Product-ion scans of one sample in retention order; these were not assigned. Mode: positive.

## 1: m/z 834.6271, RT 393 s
Major (over 25%): m/z 165.095 201.172 203.186 323.126 333.206 419.762 441.906 586.839 645.296 715.577 730.718 757.131 782.543 828.719

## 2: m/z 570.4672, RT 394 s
Major (over 25%): m/z 371.226 553.429 554.433
Moderate (5 to 25%): m/z 133.087 177.112 221.137 327.206 329.829 513.320 551.390 552.409 555.445 567.328 568.356

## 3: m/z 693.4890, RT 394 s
Major (over 25%): m/z 147.080 152.058 233.908 247.129 289.104 313.024 477.357 492.887 543.163 557.115 653.369 656.303 679.380 690.281

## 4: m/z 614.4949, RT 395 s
Major (over 25%): m/z 133.087 177.110 415.252 597.455 598.459
Moderate (5 to 25%): m/z 219.119 221.138 309.195 315.291 371.229 389.130 416.246 490.270 599.508

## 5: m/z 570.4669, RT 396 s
Major (over 25%): m/z 258.227 271.258 371.227 372.234 553.428 554.432
Moderate (5 to 25%): m/z 160.123 230.148 301.176 365.246 448.350 504.223 528.942 542.327

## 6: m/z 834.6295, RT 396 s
Major (over 25%): m/z 834.617
Moderate (5 to 25%): m/z 129.988 159.117 226.953 235.136 274.224 303.082 337.086 393.730 409.773 491.147 558.266 627.102 741.824

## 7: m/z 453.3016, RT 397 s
Major (over 25%): m/z 133.087 166.089 188.102 232.133 351.198 351.699 437.352 442.306 450.284 450.790
Moderate (5 to 25%): m/z 177.109 432.315 442.257 442.804

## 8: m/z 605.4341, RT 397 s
Major (over 25%): m/z 289.066 351.666 362.728 371.004 385.132 388.922 418.876 521.253 527.967 534.803 566.312 570.455 582.732 603.408

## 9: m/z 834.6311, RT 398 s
Major (over 25%): m/z 127.039 187.157 227.241 280.142 319.205 355.262 385.181 426.964 577.253 671.377 716.640 751.513 816.473 832.517

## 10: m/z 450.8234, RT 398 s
Major (over 25%): m/z 209.115 210.107 229.093 254.143 296.189 351.206 351.698 410.156 420.246 428.260 442.291 442.801 443.294 449.261

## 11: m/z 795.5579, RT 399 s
Major (over 25%): m/z 134.090 201.164 219.033 257.130 311.261 340.224 543.263 557.635 604.199 637.195 750.544 781.733 785.834 791.588

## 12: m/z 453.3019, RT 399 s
Major (over 25%): m/z 153.166 163.027 177.111 232.133 276.162 283.128 285.188 303.103 351.202 431.776 442.296 445.775 450.284 450.801

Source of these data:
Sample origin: Cyanobacteria
Acquired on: maXis
Preparation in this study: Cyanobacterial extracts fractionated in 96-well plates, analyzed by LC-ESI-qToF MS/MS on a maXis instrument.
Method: LC-ESI-qToF MS/MS, maXis
Dataset: Cyanobacteria
